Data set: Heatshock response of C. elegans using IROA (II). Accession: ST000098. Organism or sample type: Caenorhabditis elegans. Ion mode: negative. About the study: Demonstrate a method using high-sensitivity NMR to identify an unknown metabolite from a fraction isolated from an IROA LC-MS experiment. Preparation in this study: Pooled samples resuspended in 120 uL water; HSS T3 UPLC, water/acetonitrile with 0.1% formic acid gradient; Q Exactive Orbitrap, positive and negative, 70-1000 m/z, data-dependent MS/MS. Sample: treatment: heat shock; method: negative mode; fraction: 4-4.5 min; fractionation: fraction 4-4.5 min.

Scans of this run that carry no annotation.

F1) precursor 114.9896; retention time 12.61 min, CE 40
68.9955 1.000; 69.9989 0.022; 84.9909 0.038; 98.0252 0.025; 99.9263 0.062; 112.9856 0.053; 113.0028 0.043

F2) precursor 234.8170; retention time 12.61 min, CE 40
73.0297 0.056; 126.9047 1.000; 156.1971 0.023; 172.1134 0.030; 180.2209 0.025; 233.1540 0.411; 234.8171 0.403

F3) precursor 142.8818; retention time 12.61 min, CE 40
75.0088 0.027; 78.9590 0.025; 83.0502 0.022; 87.0090 0.045; 88.0406 0.073; 97.0673 0.044; 98.0515 0.021; 98.0713 0.077; 99.0457 0.074; 99.0551 0.211; 100.0772 0.022; 113.9263 0.144; 115.9205 1.000; 116.9283 0.023; 142.8817 0.299

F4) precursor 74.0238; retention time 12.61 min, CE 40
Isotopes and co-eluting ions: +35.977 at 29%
50.4941 0.012; 56.0130 0.072; 56.3498 0.012; 58.2143 0.014; 70.0079 0.014; 72.0170 0.034; 74.0238 1.000

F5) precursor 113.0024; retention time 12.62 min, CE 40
68.9955 1.000; 84.9906 0.031; 113.0027 0.052

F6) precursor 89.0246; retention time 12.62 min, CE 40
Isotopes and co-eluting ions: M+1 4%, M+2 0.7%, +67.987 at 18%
69.0648 0.020; 71.0140 0.024; 71.5342 0.021; 89.0246 1.000

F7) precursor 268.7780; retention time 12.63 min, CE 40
126.9047 1.000; 268.7781 0.234

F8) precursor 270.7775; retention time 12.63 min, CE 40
59.0135 0.042; 126.9047 1.000; 268.7793 0.050; 270.7771 0.268

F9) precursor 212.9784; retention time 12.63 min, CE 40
51.0403 0.025; 55.0789 0.027; 87.0089 0.057; 91.9185 0.031; 136.0345 0.030; 168.9888 0.064; 197.9912 1.000

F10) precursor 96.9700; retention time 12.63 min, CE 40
77.9654 0.030; 78.9590 1.000; 79.9576 0.026; 96.9699 0.195

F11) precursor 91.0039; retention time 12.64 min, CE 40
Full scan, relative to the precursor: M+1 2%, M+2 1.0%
55.5549 0.059; 75.2439 0.070; 89.0247 1.000

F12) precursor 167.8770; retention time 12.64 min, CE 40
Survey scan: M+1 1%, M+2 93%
57.9754 0.051; 68.9956 0.047; 70.9246 0.026; 97.0659 0.031; 125.0605 0.035; 125.0966 0.039; 149.0515 0.039; 153.0069 0.031; 167.8769 1.000

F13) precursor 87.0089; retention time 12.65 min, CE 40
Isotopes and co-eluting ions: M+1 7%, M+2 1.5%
51.0631 0.094; 54.7263 0.109; 56.7118 0.113; 65.4135 0.128; 74.7208 0.164; 79.4374 0.132; 87.0088 1.000

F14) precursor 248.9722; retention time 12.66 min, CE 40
68.9957 0.061; 112.9856 1.000; 154.9729 0.052; 205.1588 0.211; 248.9724 0.905

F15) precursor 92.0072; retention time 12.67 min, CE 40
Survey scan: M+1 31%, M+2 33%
91.6401 1.000

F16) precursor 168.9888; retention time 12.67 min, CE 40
85.0298 0.936; 97.0667 0.804; 115.0917 0.531; 125.0602 0.758; 125.0965 1.000; 153.0071 0.812; 168.9895 0.666

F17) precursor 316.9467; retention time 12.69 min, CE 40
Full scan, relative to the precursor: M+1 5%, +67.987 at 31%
91.6414 0.020; 112.9857 1.000

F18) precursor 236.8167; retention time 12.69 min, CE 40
100.9613 0.036; 121.0290 0.087; 126.9047 1.000; 196.1357 0.036; 234.8173 0.156; 236.8170 0.395

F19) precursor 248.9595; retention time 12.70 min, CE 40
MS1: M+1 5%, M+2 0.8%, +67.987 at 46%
68.9957 0.024; 112.9856 1.000; 154.9728 0.073

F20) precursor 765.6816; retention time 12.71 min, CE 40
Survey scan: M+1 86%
78.9590 1.000; 96.9699 0.042; 112.9855 0.060; 140.0108 0.084; 141.0150 0.095; 142.0181 0.433; 152.9950 0.046; 156.0054 0.045; 282.2829 0.096; 283.2550 0.041; 283.2867 0.060; 284.2924 0.040; 294.2825 0.105; 295.2858 0.236; 296.2901 0.292; 297.2975 0.341; 298.3045 0.235; 299.3082 0.177

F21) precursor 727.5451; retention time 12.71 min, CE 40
78.9590 0.574; 112.9858 0.030; 120.0571 0.020; 140.0114 0.253; 152.9951 0.063; 156.0057 0.030; 196.0376 0.064; 279.2009 0.031; 279.2321 1.000; 280.2353 0.600; 281.2475 0.980; 282.2511 0.310; 366.3805 0.026; 367.3832 0.022

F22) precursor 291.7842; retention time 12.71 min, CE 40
57.9753 1.000; 80.0753 0.034; 83.9873 0.043; 96.9604 0.281; 98.0375 0.039; 103.9859 0.038; 122.8919 0.035; 158.8623 0.050; 192.1138 0.048; 193.1593 0.174; 203.0712 0.035; 221.1540 0.083; 236.1048 0.065; 249.1839 0.068; 284.7616 0.042

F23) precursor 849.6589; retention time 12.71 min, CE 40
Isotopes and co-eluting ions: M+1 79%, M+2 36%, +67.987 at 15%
78.9590 1.000; 96.9698 0.033; 112.9856 0.040; 122.9847 0.029; 152.9948 0.021; 156.0049 0.030; 168.0426 0.479; 169.0460 0.100; 172.0562 0.021

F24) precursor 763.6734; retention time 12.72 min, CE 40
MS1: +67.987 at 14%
68.9957 0.026; 78.9590 1.000; 112.9855 0.055; 140.0111 0.118; 141.0146 0.113; 142.0180 0.475; 152.9952 0.059; 156.0055 0.051; 281.2793 0.048; 282.2835 0.060; 292.2756 0.029; 293.2782 0.109; 294.2825 0.275; 295.2861 0.369; 296.2907 0.392; 297.2971 0.344; 298.3055 0.168; 299.3070 0.116

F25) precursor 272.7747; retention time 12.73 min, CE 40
59.0136 0.057; 126.9046 1.000; 270.7780 0.188; 272.7746 0.190

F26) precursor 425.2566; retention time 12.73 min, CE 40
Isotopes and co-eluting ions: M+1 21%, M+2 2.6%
61.9880 0.037; 78.9590 0.231; 79.9577 0.032; 96.9605 1.000; 98.9562 0.021; 122.9752 0.035; 152.9953 0.237; 153.9986 0.029; 425.2568 0.515

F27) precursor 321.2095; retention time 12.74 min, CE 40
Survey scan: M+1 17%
59.0236 0.024; 61.9882 0.182; 78.9591 0.213; 96.9605 1.000; 226.9171 0.033; 234.8200 0.031; 283.8870 0.033; 290.3060 0.031; 321.2089 0.407

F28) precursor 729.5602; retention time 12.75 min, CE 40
78.9591 0.770; 96.9700 0.020; 140.0115 0.473; 152.9954 0.058; 196.0374 0.048; 267.2320 0.166; 268.2378 0.074; 269.2469 0.025; 279.2320 0.653; 280.2354 0.639; 281.2472 1.000; 282.2511 0.736; 283.2551 0.215; 284.2617 0.051

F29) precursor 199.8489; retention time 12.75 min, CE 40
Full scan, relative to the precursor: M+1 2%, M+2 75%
57.0344 0.021; 57.9753 1.000; 59.0136 0.023; 59.9713 0.021; 139.1122 0.094; 199.8489 0.022

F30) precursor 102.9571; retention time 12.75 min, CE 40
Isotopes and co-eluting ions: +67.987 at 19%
57.0343 0.040; 59.0139 0.044; 61.9881 0.050; 75.0087 0.037; 84.9419 0.041; 99.9265 0.421; 100.9614 1.000

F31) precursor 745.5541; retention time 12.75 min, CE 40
61.9882 0.038; 78.9591 0.677; 96.9704 0.025; 140.0114 0.231; 142.0181 0.031; 152.9946 0.114; 156.0052 0.026; 196.0374 0.076; 269.2471 0.037; 270.2502 0.024; 280.2349 0.120; 281.2477 1.000; 282.2511 0.765; 283.2615 0.431; 284.2663 0.317; 285.2709 0.114; 295.2631 0.068; 296.2679 0.063

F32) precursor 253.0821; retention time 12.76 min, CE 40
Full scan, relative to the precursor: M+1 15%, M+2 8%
68.9955 0.095; 78.9590 0.074; 83.0502 0.076; 112.9855 0.141; 253.0827 1.000

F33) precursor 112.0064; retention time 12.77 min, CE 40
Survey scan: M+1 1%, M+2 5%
68.9955 1.000; 84.9908 0.035

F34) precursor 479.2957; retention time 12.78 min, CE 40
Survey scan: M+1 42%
74.0326 0.021; 78.9591 0.299; 112.9857 0.027; 140.0113 0.089; 152.9953 0.134; 156.0052 0.027; 196.0376 0.052; 281.2478 1.000; 282.2513 0.822; 283.2552 0.375; 284.2602 0.082; 313.1661 0.025

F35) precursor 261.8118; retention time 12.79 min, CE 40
59.0138 0.027; 80.9744 0.031; 126.9048 1.000; 186.2166 0.028; 259.8112 0.097; 261.8125 0.246

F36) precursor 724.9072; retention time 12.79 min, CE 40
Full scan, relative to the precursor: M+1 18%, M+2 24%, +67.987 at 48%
68.9955 0.047; 78.9590 0.396; 84.9908 0.135; 96.9705 0.070; 112.9856 0.114; 134.9871 0.089; 140.0112 0.033; 142.0179 0.046; 152.9953 0.091; 156.0058 0.046; 184.9835 0.158; 200.9541 1.000; 202.9513 0.207; 253.2492 0.025; 254.2524 0.038; 255.2226 0.026; 279.2323 0.334; 366.3831 0.043

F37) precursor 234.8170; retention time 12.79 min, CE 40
73.0292 0.036; 101.9958 0.025; 126.9046 1.000; 233.1543 0.397; 234.8175 0.416

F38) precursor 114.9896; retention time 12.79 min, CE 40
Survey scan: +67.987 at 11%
68.9955 1.000; 69.9988 0.023; 84.9909 0.036; 99.9263 0.062; 112.9857 0.060; 113.0028 0.050

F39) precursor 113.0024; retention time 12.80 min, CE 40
68.9955 1.000; 84.9909 0.036; 113.0027 0.048

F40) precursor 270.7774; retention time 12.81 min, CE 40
59.0137 0.028; 126.9047 1.000; 268.7781 0.056; 270.7770 0.277

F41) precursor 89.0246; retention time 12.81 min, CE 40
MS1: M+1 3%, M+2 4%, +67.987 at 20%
59.0831 0.020; 63.9315 0.022; 74.0419 0.020; 89.0246 1.000

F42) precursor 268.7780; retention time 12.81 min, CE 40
126.9047 1.000; 268.7781 0.203

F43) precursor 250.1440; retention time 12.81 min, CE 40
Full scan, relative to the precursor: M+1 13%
68.9956 0.032; 96.9604 0.008; 112.9857 0.375; 154.9729 0.016; 250.1440 1.000

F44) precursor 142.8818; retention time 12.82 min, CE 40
75.0089 0.030; 78.9589 0.025; 79.9576 0.032; 87.0088 0.086; 88.0408 0.046; 97.0672 0.033; 98.0519 0.035; 98.0713 0.208; 98.9077 0.022; 99.0456 0.037; 99.0553 0.197; 100.0776 0.025; 113.9262 0.115; 115.9206 1.000; 125.0606 0.027; 142.8819 0.236

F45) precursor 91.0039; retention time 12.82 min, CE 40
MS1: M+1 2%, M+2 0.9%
55.6135 0.113; 89.0244 1.000

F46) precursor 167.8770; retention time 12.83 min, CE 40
61.9012 0.015; 68.9956 0.023; 93.1171 0.018; 97.0664 0.039; 125.0611 0.030; 125.0973 0.023; 126.0308 0.023; 153.0066 0.031; 167.8772 1.000

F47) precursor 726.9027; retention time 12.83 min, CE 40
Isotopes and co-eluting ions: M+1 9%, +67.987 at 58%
68.9957 0.052; 78.9591 0.425; 84.9909 0.051; 112.9857 0.050; 134.9632 0.040; 140.0114 0.120; 146.9872 0.032; 152.9955 0.048; 184.9837 0.245; 196.0372 0.028; 200.9542 1.000; 201.9565 0.047; 202.9512 0.600; 254.2507 0.025; 279.2321 0.819; 280.2356 0.365; 281.2477 0.577; 366.3820 0.056

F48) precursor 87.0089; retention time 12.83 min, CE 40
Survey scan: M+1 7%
51.2387 0.141; 60.1866 0.136; 87.0092 1.000

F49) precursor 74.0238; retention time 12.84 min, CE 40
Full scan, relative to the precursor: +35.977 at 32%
56.0131 0.031; 57.2818 0.013; 70.0506 0.019; 72.0171 0.075; 74.0238 1.000

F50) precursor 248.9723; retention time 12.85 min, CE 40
68.9956 0.074; 112.9857 1.000; 154.9731 0.068; 248.9724 0.855

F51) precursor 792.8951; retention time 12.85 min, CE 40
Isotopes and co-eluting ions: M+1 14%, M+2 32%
68.9955 0.068; 78.9590 0.111; 112.9857 0.087; 152.9954 0.025; 184.9837 0.190; 200.9542 1.000; 201.9574 0.028; 202.9513 0.204; 297.3020 0.028; 298.3046 0.027; 366.9389 0.029

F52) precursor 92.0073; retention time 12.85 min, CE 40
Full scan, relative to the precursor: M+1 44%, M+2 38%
54.0772 0.901; 54.8228 0.868; 77.7763 1.000

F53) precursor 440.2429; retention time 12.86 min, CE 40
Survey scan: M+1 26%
61.9882 0.089; 65.9691 0.050; 68.9588 0.051; 78.9591 1.000; 88.1170 0.050; 96.9608 0.131; 96.9702 0.087; 112.9851 0.065; 152.9954 0.239; 153.9982 0.062; 156.0056 0.328; 185.2329 0.049; 208.0978 0.250; 359.3196 0.064; 365.1603 0.230; 382.1639 0.076; 397.1870 0.398

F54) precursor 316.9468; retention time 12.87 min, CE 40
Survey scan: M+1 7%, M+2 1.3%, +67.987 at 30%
112.9857 1.000; 113.9888 0.021

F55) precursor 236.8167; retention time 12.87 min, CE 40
121.0294 0.079; 126.9047 1.000; 234.8163 0.144; 236.8168 0.470

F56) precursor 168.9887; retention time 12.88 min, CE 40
50.0665 0.534; 57.0264 0.526; 75.0036 0.657; 85.0295 1.000; 97.0667 0.793; 100.9677 0.896; 125.0608 0.876; 125.0965 0.943; 129.0085 0.681; 168.9890 0.742

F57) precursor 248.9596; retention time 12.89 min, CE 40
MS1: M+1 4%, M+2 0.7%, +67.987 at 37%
68.9957 0.056; 112.9857 1.000; 113.9895 0.022; 154.9733 0.028

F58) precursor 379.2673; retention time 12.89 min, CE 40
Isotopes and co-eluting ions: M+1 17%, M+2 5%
54.9807 0.153; 61.9882 1.000; 69.9301 0.130; 83.0503 0.157; 96.9606 0.825; 128.8795 0.171; 161.0890 0.153; 227.9979 0.161; 311.1668 0.193; 319.9381 0.151; 334.6789 0.156

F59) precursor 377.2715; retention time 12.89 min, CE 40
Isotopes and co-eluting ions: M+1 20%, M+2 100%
61.9882 1.000; 96.9606 0.223; 181.1255 0.240; 214.9362 0.273; 249.0766 0.260; 262.1633 0.243; 333.2612 0.315

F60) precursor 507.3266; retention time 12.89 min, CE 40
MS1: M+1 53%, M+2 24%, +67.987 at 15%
78.9590 0.188; 140.0109 0.078; 152.9951 0.140; 196.0368 0.025; 214.0485 0.059; 309.2786 0.895; 310.2817 1.000; 311.2855 0.488; 312.2880 0.080

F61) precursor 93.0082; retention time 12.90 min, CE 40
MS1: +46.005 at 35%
65.0144 0.186; 66.0098 0.232; 68.9926 0.168; 93.0098 1.000

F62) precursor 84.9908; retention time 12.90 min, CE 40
69.3287 0.264; 82.9545 0.288; 83.0253 0.450; 84.9911 1.000

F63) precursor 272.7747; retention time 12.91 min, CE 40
59.0136 0.029; 126.9047 1.000; 270.7779 0.225; 272.7744 0.199

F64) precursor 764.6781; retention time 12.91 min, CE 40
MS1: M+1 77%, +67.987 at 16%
78.9591 1.000; 112.9857 0.050; 140.0114 0.099; 141.0148 0.094; 142.0181 0.498; 152.9953 0.045; 156.0053 0.056; 201.0547 0.046; 281.2455 0.047; 281.2786 0.037; 282.2820 0.044; 293.2802 0.063; 294.2832 0.159; 295.2860 0.323; 296.2915 0.389; 297.2968 0.342; 298.3043 0.244; 299.3097 0.103

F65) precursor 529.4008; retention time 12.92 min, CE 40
78.9590 0.320; 81.8802 0.027; 142.0185 0.027; 152.9949 0.053; 156.0060 0.113; 287.3583 0.035; 325.3321 0.046; 326.3353 0.414; 327.3390 0.805; 328.3428 1.000; 329.3466 0.596; 466.3083 0.030

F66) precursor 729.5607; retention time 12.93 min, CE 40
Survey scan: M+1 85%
61.9881 0.022; 78.9590 0.734; 140.0115 0.383; 152.9951 0.059; 156.0051 0.045; 196.0371 0.039; 267.2326 0.157; 268.2353 0.051; 269.2469 0.024; 279.2320 0.575; 280.2354 0.602; 281.2471 1.000; 282.2510 0.552; 283.2552 0.195; 284.2642 0.024

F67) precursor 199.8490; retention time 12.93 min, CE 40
57.9753 1.000; 59.0136 0.028; 139.1124 0.070; 183.1020 0.020; 199.8485 0.022

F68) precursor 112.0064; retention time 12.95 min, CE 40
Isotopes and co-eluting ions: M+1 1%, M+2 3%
68.9955 1.000; 84.9908 0.034

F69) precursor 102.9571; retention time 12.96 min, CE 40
57.0342 0.053; 61.9882 0.083; 67.8931 0.038; 70.0695 0.038; 74.0645 0.047; 99.9264 0.288; 100.9265 0.061; 100.9613 1.000

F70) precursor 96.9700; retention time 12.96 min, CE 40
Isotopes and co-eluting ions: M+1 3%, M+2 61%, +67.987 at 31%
78.9591 1.000; 96.9701 0.200

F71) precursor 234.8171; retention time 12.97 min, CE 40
73.0295 0.049; 82.0976 0.028; 126.9047 1.000; 130.0883 0.021; 165.1923 0.022; 233.1536 0.369; 234.8175 0.312

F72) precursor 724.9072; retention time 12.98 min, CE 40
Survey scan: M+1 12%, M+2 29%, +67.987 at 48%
78.9591 1.000; 84.9907 0.066; 96.9700 0.172; 112.9858 0.103; 140.0113 0.066; 142.0182 0.061; 152.9952 0.226; 156.0049 0.195; 184.9837 0.108; 200.9543 0.710; 202.9510 0.092; 223.2056 0.072; 254.2518 0.099; 279.2319 0.902; 283.2628 0.080; 365.3790 0.058; 366.3804 0.083; 520.2139 0.058

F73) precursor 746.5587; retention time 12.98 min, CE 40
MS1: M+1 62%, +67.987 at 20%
78.9590 0.845; 140.0115 0.306; 141.0150 0.099; 142.0181 0.087; 152.9954 0.179; 156.0050 0.045; 196.0375 0.039; 268.2359 0.036; 269.2461 0.051; 280.2350 0.046; 281.2476 0.982; 282.2510 1.000; 283.2590 0.612; 284.2664 0.485; 285.2705 0.198; 286.2744 0.031; 295.2621 0.037; 296.2674 0.051

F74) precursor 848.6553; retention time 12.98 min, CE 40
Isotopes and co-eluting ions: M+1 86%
68.9957 0.027; 78.9590 1.000; 96.9698 0.035; 112.9856 0.047; 122.9850 0.027; 156.0052 0.021; 168.0426 0.521; 169.0459 0.077
